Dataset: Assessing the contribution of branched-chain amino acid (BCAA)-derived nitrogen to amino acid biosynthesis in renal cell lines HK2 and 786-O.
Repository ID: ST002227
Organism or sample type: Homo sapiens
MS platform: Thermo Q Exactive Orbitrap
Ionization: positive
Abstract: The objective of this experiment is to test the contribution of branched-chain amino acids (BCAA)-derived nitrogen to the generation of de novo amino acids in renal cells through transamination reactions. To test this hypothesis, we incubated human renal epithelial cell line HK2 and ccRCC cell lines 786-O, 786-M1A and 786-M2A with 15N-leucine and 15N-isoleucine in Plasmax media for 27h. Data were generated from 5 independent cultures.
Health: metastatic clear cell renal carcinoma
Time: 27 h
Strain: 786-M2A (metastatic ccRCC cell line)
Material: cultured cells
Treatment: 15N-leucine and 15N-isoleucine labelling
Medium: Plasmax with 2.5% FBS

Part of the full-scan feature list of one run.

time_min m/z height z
2.60 127.086 2.7e5 -
2.60 335.156 2.6e5 -
2.60 252.159 2.6e5 -
2.60 155.117 2.4e5 -
2.60 502.291 2.3e5 -
2.60 416.336 2.2e5 -
2.60 446.258 2.1e5 -
2.60 128.107 1.9e5 -
2.60 268.263 1.6e5 -
2.60 466.328 1.5e5 -
2.60 264.158 1.4e5 -
2.60 227.175 1.3e5 -
2.60 383.216 1.2e5 -
2.60 231.123 1.1e5 -
2.60 268.153 1.1e5 -
2.60 490.285 1.0e5 -
2.60 207.123 9.4e4 -
2.60 200.127 9.2e4 -
2.60 584.471 8.8e4 -
2.62 306.180 1.0e6 -
2.62 145.031 9.0e5 -
2.62 358.206 8.7e5 -
2.62 203.048 8.1e5 -
2.62 302.146 8.0e5 -
2.62 247.166 7.2e5 -
2.62 423.227 6.7e5 -
2.62 202.179 6.3e5 -
2.62 192.068 6.3e5 -
2.62 244.263 5.6e5 -
2.62 275.110 5.5e5 -
2.62 402.232 5.5e5 -
2.62 282.278 5.4e5 -
2.62 280.165 5.4e5 -
2.62 228.122 5.4e5 -
2.62 122.096 5.3e5 -
2.62 462.341 4.9e5 -
2.62 284.133 4.7e5 -
2.62 318.299 4.3e5 -
2.62 256.165 4.0e5 -
2.62 297.153 4.0e5 -
2.62 144.065 3.3e5 -
2.62 264.099 3.2e5 -
2.62 372.186 2.9e5 -
2.62 214.252 2.8e5 -
2.62 217.154 2.8e5 -
2.62 270.087 2.7e5 -
2.62 193.133 2.6e5 -
2.62 260.127 2.5e5 -
2.62 226.179 2.3e5 -
2.62 257.149 2.2e5 -
2.62 188.128 2.2e5 -
2.62 289.088 2.2e5 -
2.62 154.086 2.1e5 -
2.62 237.123 1.9e5 -
2.62 96.044 1.8e5 -
2.62 156.101 1.7e5 -
2.62 399.211 1.7e5 -
2.62 291.100 1.7e5 -
2.62 453.342 1.6e5 -
2.62 416.211 1.6e5 -
2.62 186.221 1.4e5 -
2.62 143.081 1.3e5 -
2.62 232.117 1.2e5 -
2.62 283.164 1.1e5 -
2.62 98.096 1.0e5 -
2.62 216.122 8.9e4 -
2.64 167.086 1.1e6 -
2.64 204.122 1.0e6 -
2.64 167.092 1.0e6 -
2.64 176.037 9.1e5 -
2.64 435.131 9.0e5 -
2.64 215.138 6.9e5 -
2.64 226.128 6.5e5 -
2.64 242.117 5.8e5 -
2.64 196.063 5.1e5 -
2.64 260.185 5.1e5 -
2.64 122.090 5.0e5 -
2.64 125.071 4.7e5 -
2.64 231.083 4.5e5 -
2.64 170.117 4.4e5 -
2.64 181.107 4.1e5 -
2.64 340.356 4.0e5 -
2.64 259.103 3.7e5 -
2.64 231.072 3.7e5 -
2.64 191.091 3.5e5 -
2.64 297.079 3.5e5 -
2.64 334.294 3.4e5 -
2.64 170.092 3.1e5 -
2.64 131.016 3.0e5 -
2.64 240.107 2.9e5 -
2.64 163.096 2.7e5 -
2.64 198.112 2.7e5 -
2.64 226.123 2.5e5 -
2.64 139.050 2.5e5 -
2.64 158.081 2.5e5 -
2.64 186.094 2.5e5 -
2.64 248.105 2.5e5 -
2.64 139.017 2.4e5 -
2.64 273.094 2.4e5 -
2.64 121.039 2.3e5 -
2.64 267.107 2.2e5 -
2.64 214.082 2.2e5 -
2.64 210.079 2.2e5 -
2.64 188.066 2.1e5 -
2.64 102.037 2.1e5 -
2.64 165.113 2.0e5 -
2.64 225.123 1.9e5 -
2.64 210.110 1.9e5 -
2.64 147.030 1.9e5 -
2.64 380.255 1.8e5 -
2.64 142.086 1.7e5 -
2.64 286.309 1.6e5 -
2.64 257.098 1.6e5 -
2.64 208.117 1.5e5 -
2.64 100.021 1.4e5 -
2.64 140.070 1.4e5 -
2.64 144.138 1.4e5 -
2.64 440.147 1.4e5 -
2.64 100.080 1.4e5 -
2.64 193.094 1.3e5 -
2.64 157.097 1.3e5 -
2.64 152.107 1.3e5 -
2.64 186.112 1.2e5 -
2.64 372.346 1.2e5 -
2.64 102.055 1.1e5 -
2.64 189.123 1.1e5 -
2.64 112.075 1.1e5 -
2.64 154.122 1.0e5 -
2.64 166.086 9.9e4 -
2.66 213.073 9.0e5 -
2.66 168.065 3.8e5 -
2.66 172.096 3.7e5 -
2.66 250.050 3.5e5 -
2.66 250.092 3.1e5 -
2.66 304.211 2.5e5 -
2.66 302.195 2.2e5 -
2.66 150.055 1.8e5 -
2.66 148.096 1.6e5 -
2.66 97.039 1.4e5 -
2.66 148.022 1.4e5 -
2.66 227.102 1.2e5 -
2.68 216.066 5.0e5 -
2.68 203.138 3.1e5 -
2.68 269.052 3.0e5 -
2.68 335.024 2.2e5 -
2.72 98.984 6.1e5 -
2.72 103.955 2.9e5 -
2.72 86.096 1.9e5 -
2.72 252.108 1.1e5 -
2.72 275.102 1.1e5 -
2.72 261.159 9.6e4 -
2.74 160.096 1.2e5 -
2.76 115.123 1.0e5 -
2.79 90.055 1.9e5 -
2.79 202.921 9.5e4 -
2.81 150.112 3.1e5 -
2.81 323.180 1.6e5 -
2.81 101.115 1.2e5 -
2.81 304.316 1.1e5 -
2.81 159.063 1.0e5 -
2.81 212.105 1.0e5 -
2.81 91.053 9.6e4 -
2.81 141.091 8.6e4 -
2.83 199.180 9.9e4 -
2.83 212.084 9.4e4 -
2.83 245.117 9.0e4 -
2.85 323.094 2.1e5 -
2.85 220.209 1.4e5 -
2.85 220.156 1.3e5 -
2.85 85.027 1.3e5 -
2.87 191.048 8.9e5 1
2.87 184.096 7.9e5 -
2.87 461.209 3.7e5 -
2.87 264.081 3.2e5 -
2.87 129.138 1.2e5 -
2.87 243.096 1.2e5 -
2.87 98.023 1.0e5 -
2.87 249.184 8.8e4 -
2.89 146.165 9.3e5 -
2.89 134.027 8.6e5 -
2.89 324.090 8.3e5 1
2.89 309.325 5.6e5 1
2.89 221.115 4.5e5 -
2.89 258.073 4.4e5 -
2.89 246.113 3.6e5 -
2.89 90.055 2.5e5 -
2.89 346.072 1.9e5 -
2.89 128.070 1.5e5 -
2.89 139.050 1.1e5 -
2.89 98.022 1.1e5 -
2.89 256.175 9.4e4 -
2.89 103.086 9.1e4 -
2.91 453.186 3.5e5 -
2.91 332.004 2.9e5 -
2.91 173.080 2.7e5 -
2.91 233.151 2.7e5 -
2.91 234.133 2.4e5 -
2.91 304.073 1.7e5 -
2.91 85.027 1.5e5 -
2.91 302.283 1.1e5 -
2.91 179.127 1.0e5 -
2.91 370.045 9.9e4 -
2.93 305.123 8.6e5 1
2.93 220.084 3.7e5 -
2.93 274.164 3.5e5 -
2.93 232.118 2.6e5 -
2.93 220.026 1.7e5 -
2.93 220.204 1.7e5 -
2.93 232.169 1.7e5 -
2.96 98.984 6.8e5 -
2.96 142.122 2.6e5 -
2.96 289.256 1.6e5 -
2.96 220.100 1.6e5 -
2.96 241.203 1.5e5 -
2.96 236.072 1.3e5 -
2.96 318.278 1.0e5 -
2.98 139.017 5.0e5 -
2.98 132.065 2.4e5 -
2.98 247.143 1.3e5 -
2.98 182.055 1.0e5 -
2.98 184.081 9.1e4 -
3.00 196.096 8.6e4 -
3.02 171.076 1.2e5 -
3.05 198.087 4.9e5 1
3.07 182.102 3.9e5 -
3.07 187.057 3.3e5 -
3.07 172.133 1.7e5 -
3.07 202.921 9.8e4 -
3.07 230.139 9.4e4 -
3.09 245.094 7.5e5 1
3.09 276.180 4.8e5 -
3.09 274.909 2.0e5 -
3.09 267.076 1.7e5 -
3.09 316.187 9.7e4 -
3.11 165.075 4.2e5 -
3.13 269.100 6.8e5 1
3.13 180.044 1.8e5 -
3.13 348.325 1.6e5 -
3.13 146.081 1.3e5 -
3.13 215.138 1.3e5 -
3.13 270.180 1.0e5 -
3.13 208.063 9.8e4 -
3.13 122.081 9.5e4 -
3.15 281.294 5.0e5 1
3.15 168.945 1.9e5 -
3.15 101.107 1.6e5 -
3.15 358.367 1.2e5 -
3.15 348.989 1.0e5 -
3.17 116.107 1.3e5 -
3.20 144.065 1.6e5 -
3.20 223.096 1.3e5 -
3.20 131.106 9.6e4 -
3.22 112.050 1.1e5 -
3.24 114.055 2.8e5 -
3.24 162.076 2.7e5 -
3.24 169.033 2.0e5 -
3.24 144.927 1.4e5 -
3.24 212.084 9.9e4 -
3.26 139.050 1.1e5 -
3.26 212.105 9.1e4 -
3.28 309.202 2.8e5 -
3.28 129.127 9.8e4 -
3.30 98.984 6.4e5 -
3.30 137.058 4.9e5 -
3.30 234.917 3.8e5 -
3.30 345.086 3.3e5 1
3.30 86.096 2.2e5 -
3.30 104.107 1.1e5 -
3.32 114.055 5.5e5 -
3.32 141.065 2.5e5 -
3.32 226.068 1.2e5 -
3.32 138.055 1.2e5 -
3.32 96.044 1.1e5 -
3.32 115.051 1.0e5 -
3.34 115.063 7.5e5 -
3.34 260.148 2.4e5 -
3.34 126.066 1.1e5 -
3.34 129.065 9.3e4 -
3.34 250.987 9.1e4 -
3.37 88.075 6.1e5 -
3.37 218.149 2.7e5 -
3.37 218.109 9.7e4 -
3.39 114.098 3.6e5 -
3.39 219.136 1.9e5 -
3.39 307.142 8.9e4 -
3.39 250.118 8.8e4 -
3.41 352.197 3.8e5 -
3.41 217.014 2.4e5 -
3.41 442.062 2.3e5 -
3.41 440.065 2.2e5 -
3.41 86.071 2.1e5 -
3.41 105.953 1.5e5 -
3.41 197.153 9.8e4 -
3.41 242.151 9.1e4 -
3.43 152.022 4.0e5 -
3.43 242.157 2.9e5 -
3.43 174.992 2.0e5 -
3.43 512.414 2.0e5 -
3.43 220.181 1.9e5 -
3.43 289.046 1.7e5 -
3.43 137.045 1.4e5 -
3.43 219.012 1.2e5 -
3.43 333.176 1.0e5 -
3.43 247.226 8.8e4 -
3.45 135.101 1.1e6 -
3.45 229.154 3.7e5 -
3.45 164.136 1.9e5 -
3.45 158.030 1.1e5 -
3.45 158.117 9.4e4 -
3.47 114.078 7.3e5 -
3.47 177.074 6.8e5 -
3.47 114.055 6.0e5 -
3.47 114.100 3.8e5 -
3.47 114.033 3.6e5 -
3.47 228.122 3.2e5 -
3.47 114.056 3.2e5 -
3.47 114.075 3.1e5 -
3.47 114.072 2.2e5 -
3.47 176.091 1.7e5 -
3.47 540.445 1.5e5 -
3.47 85.027 1.0e5 -
3.49 155.092 2.2e5 -
3.49 97.039 1.1e5 -
3.49 115.051 1.0e5 -
3.51 98.984 6.2e5 -
3.51 114.054 4.7e5 -
3.51 114.076 1.9e5 -
3.51 114.082 1.7e5 -
3.51 208.063 1.4e5 -
3.51 115.086 1.2e5 -
3.51 302.304 1.0e5 -
3.51 137.068 9.7e4 -
3.54 147.114 1.1e5 -
3.54 462.145 9.6e4 -
3.56 321.297 1.0e5 -
3.58 325.153 3.3e5 -
3.58 187.999 1.2e5 -
3.58 261.159 1.1e5 -
3.58 254.993 8.8e4 -
3.60 141.113 1.2e6 -
3.60 276.180 5.4e5 1
3.60 166.078 2.8e5 -
3.60 237.086 1.6e5 -
3.60 76.039 1.1e5 -
3.60 174.050 9.4e4 -
3.62 98.984 5.9e5 -
3.62 210.049 4.0e5 -
3.62 320.294 3.3e5 -
3.62 250.042 2.6e5 -
3.62 144.138 1.5e5 -
3.62 158.092 1.4e5 -
3.62 277.198 1.0e5 -
3.64 136.075 9.7e5 -
3.64 118.065 4.3e5 -
3.64 149.059 3.0e5 -
3.64 131.049 2.8e5 -
3.64 107.049 2.3e5 -
3.64 167.083 2.1e5 -
3.64 397.110 1.7e5 -
3.64 253.263 1.6e5 -
3.64 246.133 1.2e5 -
3.64 173.066 1.1e5 -
3.64 100.039 8.9e4 -
3.67 207.112 8.0e5 -
3.67 144.080 3.3e5 -
3.67 190.086 3.1e5 -
3.67 404.216 1.6e5 -
3.67 316.013 1.4e5 -
3.67 275.103 1.4e5 -
3.67 494.083 1.3e5 -
3.67 445.163 1.2e5 -
3.67 421.136 1.2e5 -
3.67 342.201 1.0e5 -
3.67 212.086 9.7e4 -
3.69 135.101 1.0e6 -
3.69 166.093 3.3e5 -
3.69 227.138 2.7e5 -
3.69 166.092 2.3e5 -
3.69 281.139 2.1e5 -
3.69 315.157 1.5e5 -
3.69 258.080 1.2e5 -
3.69 492.086 1.1e5 -
3.69 303.121 1.1e5 -
3.71 159.062 6.0e5 -
3.71 228.097 5.0e5 -
3.71 118.049 3.2e5 -
3.71 212.104 1.4e5 -
3.71 200.200 9.9e4 -
3.73 137.081 2.7e5 -
3.73 208.116 9.6e4 -
3.77 139.097 3.5e5 -
3.77 212.105 1.4e5 -
3.77 215.077 1.0e5 -
3.80 129.077 9.6e4 -
3.82 112.112 5.9e5 -
3.82 116.107 1.1e5 -
3.82 146.081 9.9e4 -
3.84 111.117 1.1e6 -
3.84 100.112 1.0e6 -
3.84 137.045 1.4e5 -
